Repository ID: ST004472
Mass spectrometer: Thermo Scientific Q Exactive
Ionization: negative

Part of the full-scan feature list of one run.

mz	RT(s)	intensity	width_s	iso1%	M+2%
652.961	854	3.2e5	8	-	-
735.939	854	2.6e5	5	-	-
203.032	854	1.3e5	16	-	-
708.946	856	7.9e5	21	-	-
358.953	856	7.7e5	17	-	-
468.447	856	7.5e5	11	-	-
97.001	856	7.1e5	11	-	-
154.928	856	6.0e5	12	-	-
561.482	856	5.8e5	13	-	-
396.908	856	4.7e5	9	-	-
790.948	856	4.3e5	16	-	-
252.490	856	3.9e5	6	-	-
632.453	856	3.7e5	12	-	-
817.941	856	3.6e5	8	-	-
377.007	856	2.7e5	9	-	-
509.448	857	8.0e5	9	69	-
476.932	857	6.2e5	12	-	-
768.884	857	5.3e5	12	-	-
744.923	857	4.1e5	12	-	-
314.905	857	3.8e5	11	-	-
340.916	857	3.4e5	8	-	-
669.910	857	3.1e5	8	-	-
621.420	857	2.8e5	11	105	-
551.952	857	2.6e5	25	-	-
849.941	857	2.5e5	23	-	-
774.936	857	2.4e5	17	-	-
517.933	858	8.2e5	13	-	-
648.841	858	7.3e5	11	-	-
220.899	858	7.0e5	12	-	-
566.839	858	6.1e5	12	-	-
427.445	858	5.2e5	8	-	-
465.899	858	4.9e5	7	-	-
258.913	858	4.7e5	15	-	-
500.893	858	4.5e5	8	-	-
734.961	858	4.3e5	9	-	-
498.415	858	4.1e5	9	-	-
558.893	858	3.9e5	7	-	-
659.916	858	3.0e5	11	-	-
582.896	858	2.9e5	12	-	-
834.913	860	1.0e6	16	-	-
